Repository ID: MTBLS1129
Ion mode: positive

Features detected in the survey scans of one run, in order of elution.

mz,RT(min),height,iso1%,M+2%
517.529,1.89,3.5e3,-,-
707.051,1.89,2.8e3,-,-
480.076,1.89,6.5e3,29,-
487.580,1.89,3.9e3,-,-
358.700,1.89,3.5e3,-,-
391.674,1.89,3.4e3,-,-
263.071,1.90,1.3e4,-,-
486.287,1.90,5.4e3,51,-
254.161,1.90,5.2e3,-,-
716.390,1.90,5.1e3,-,-
738.375,1.90,5.0e3,35,-
355.534,1.90,4.1e3,-,-
493.289,1.90,3.4e3,61,-
487.039,1.90,3.1e3,-,-
497.275,1.90,3.0e3,46,-
654.096,1.90,1.7e4,-,-
188.069,1.90,6.4e3,-,-
346.526,1.90,5.8e3,-,-
245.061,1.90,4.4e3,-,-
149.061,1.91,2.0e4,10,-
120.338,1.91,1.8e4,-,-
102.047,1.91,1.2e4,-,-
369.111,1.91,1.2e4,15,-
91.054,1.91,1.0e4,-,-
119.073,1.91,1.0e4,-,-
267.029,1.91,9.7e3,-,-
333.991,1.91,6.9e3,-,-
93.070,1.91,6.1e3,-,-
204.034,1.91,6.0e3,-,-
77.039,1.91,5.6e3,-,-
692.042,1.91,4.0e3,-,-
251.045,1.91,3.9e3,-,-
453.066,1.91,3.4e3,-,-
388.504,1.91,3.2e3,-,-
117.058,1.91,3.1e3,-,-
272.021,1.91,3.0e3,-,-
247.128,1.91,2.8e3,-,-
234.059,1.91,5.2e3,-,-
310.175,1.91,4.3e3,29,-
210.051,1.91,3.9e3,-,-
279.096,1.92,7.3e3,19,-
491.583,1.92,6.1e3,35,-
439.602,1.92,5.0e3,-,-
550.119,1.92,4.1e3,28,-
458.572,1.92,3.9e3,-,-
294.536,1.92,3.2e3,-,-
589.141,1.92,8.9e3,25,-
510.564,1.92,3.9e3,36,-
476.037,1.92,3.8e3,-,-
499.582,1.92,2.9e3,46,-
367.147,1.93,1.5e4,-,-
306.051,1.93,8.3e3,-,-
573.142,1.93,4.9e3,-,-
314.047,1.93,4.8e3,-,-
462.102,1.93,4.3e3,-,-
315.058,1.93,2.9e3,-,-
336.070,1.93,6.9e3,-,-
329.206,1.93,4.8e3,42,-
479.290,1.93,4.8e3,48,-
490.283,1.93,4.5e3,-,-
440.091,1.93,3.9e3,42,-
438.605,1.93,3.7e3,83,-
329.457,1.93,3.3e3,-,-
472.282,1.94,6.3e3,-,-
179.131,1.94,3.2e3,-,-
443.770,1.94,2.8e3,-,-
459.063,1.94,2.7e3,-,-
367.151,1.94,1.7e4,-,-
483.272,1.94,8.9e3,54,-
244.165,1.94,7.3e3,-,-
357.248,1.94,5.1e3,-,-
218.977,1.94,3.7e3,-,-
459.600,1.95,5.6e3,-,-
593.301,1.95,4.7e3,39,-
458.757,1.95,3.1e3,-,-
236.073,1.96,7.1e3,-,-
364.705,1.96,4.1e3,-,-
478.575,1.96,3.7e3,-,-
412.699,1.96,6.8e3,49,-
240.102,1.96,5.3e3,-,-
136.062,1.97,1.4e4,-,-
263.596,1.97,1.2e4,-,-
346.964,1.97,1.1e4,38,-
347.214,1.97,8.3e3,-,-
462.282,1.97,4.7e3,71,-
733.874,1.97,3.8e3,62,-
342.165,1.97,3.7e3,-,-
335.516,1.97,3.1e3,60,-
306.543,1.97,1.1e4,-,-
552.734,1.97,6.4e3,49,-
299.081,1.97,4.4e3,-,-
475.264,1.97,2.7e3,83,-
590.123,1.98,1.2e4,-,-
315.547,1.98,4.6e3,-,-
305.085,1.98,4.0e3,-,-
530.758,1.98,3.4e3,-,-
541.744,1.98,3.0e3,-,-
471.075,1.98,2.9e3,34,-
408.224,1.98,1.5e4,36,-
350.704,1.98,6.4e3,39,-
368.723,1.98,5.9e3,39,-
368.974,1.98,4.9e3,-,-
285.134,1.98,4.7e3,-,-
460.092,1.98,4.3e3,-,-
314.537,1.98,4.2e3,39,-
419.219,1.98,4.2e3,-,-
328.698,1.98,3.9e3,-,-
509.221,1.98,3.8e3,54,-
452.096,1.98,3.7e3,-,-
479.066,1.98,3.4e3,49,-
282.119,1.98,3.2e3,-,-
465.703,1.98,3.0e3,44,-
265.080,1.99,4.6e3,-,-
320.162,1.99,3.7e3,-,-
266.160,1.99,3.0e3,-,-
239.969,1.99,3.9e3,-,-
218.974,2.00,3.8e3,-,-
236.999,2.00,3.6e3,-,-
279.092,2.00,6.1e3,-,-
364.875,2.01,9.5e3,-,-
472.763,2.01,8.2e3,64,-
600.346,2.01,5.8e3,30,-
272.169,2.01,3.4e3,-,-
381.700,2.01,1.2e4,33,-
176.554,2.01,4.3e3,-,-
669.525,2.01,3.0e3,-,-
669.725,2.01,3.0e3,-,-
198.941,2.02,1.4e4,-,-
318.880,2.02,9.6e3,-,-
88.022,2.02,8.4e3,-,-
231.909,2.02,8.3e3,-,-
77.038,2.02,5.9e3,-,-
368.847,2.02,5.8e3,-,-
216.950,2.02,3.7e3,-,-
122.098,2.02,2.9e3,-,-
332.505,2.02,3.0e3,-,-
241.976,2.02,2.9e3,-,-
430.226,2.03,3.6e3,-,-
315.677,2.04,1.4e4,36,-
427.221,2.04,7.4e3,-,-
334.653,2.04,3.4e3,-,-
394.218,2.04,3.3e3,-,-
220.023,2.04,3.0e3,-,-
274.968,2.04,2.8e3,-,-
154.991,2.05,5.6e3,-,-
126.991,2.05,3.8e3,-,-
472.241,2.05,1.5e4,20,6
438.741,2.05,6.1e3,43,-
137.046,2.06,4.7e3,-,-
446.905,2.06,3.2e3,66,-
276.181,2.07,5.1e3,-,-
185.023,2.07,7.3e3,-,-
360.200,2.08,2.8e3,58,-
239.969,2.08,5.3e3,-,-
427.141,2.09,8.0e3,-,-
118.123,2.09,5.2e3,-,-
257.979,2.09,5.4e3,-,-
172.072,2.10,6.9e3,-,-
239.085,2.10,1.8e4,12,-
261.067,2.10,1.0e4,-,-
126.994,2.10,3.7e3,-,-
220.117,2.11,1.7e4,-,-
217.369,2.11,1.2e4,-,-
195.123,2.11,1.7e4,-,-
233.077,2.11,1.3e4,-,-
117.039,2.11,6.4e3,-,-
201.129,2.11,3.2e3,-,-
252.074,2.14,9.4e3,-,-
300.689,2.14,4.2e3,26,-
247.128,2.15,6.3e3,-,-
347.849,2.15,3.5e3,57,-
450.263,2.15,3.2e3,45,-
407.172,2.16,4.5e3,37,-
431.533,2.17,4.5e3,62,-
232.154,2.17,2.1e4,-,-
218.151,2.17,5.9e3,-,-
202.013,2.17,4.3e3,-,-
390.213,2.17,3.9e3,-,-
506.257,2.17,3.0e3,-,-
485.253,2.17,2.7e3,-,-
506.660,2.17,2.7e3,-,-
243.130,2.18,3.0e3,-,-
506.458,2.18,2.9e3,-,-
406.233,2.18,2.8e3,-,-
70.013,2.18,4.5e3,-,-
201.043,2.20,7.4e3,-,-
389.237,2.20,4.0e3,-,-
98.537,2.20,4.0e3,-,-
236.999,2.20,3.9e3,-,-
433.564,2.21,2.8e3,66,-
239.969,2.22,5.3e3,-,-
129.979,2.22,3.3e3,-,-
334.158,2.22,3.2e3,-,-
403.564,2.22,2.8e3,66,-
446.259,2.22,7.6e3,30,-
593.328,2.22,5.8e3,-,-
316.141,2.22,5.5e3,33,-
228.100,2.22,5.5e3,-,-
384.184,2.23,7.3e3,41,-
256.459,2.23,3.4e3,41,-
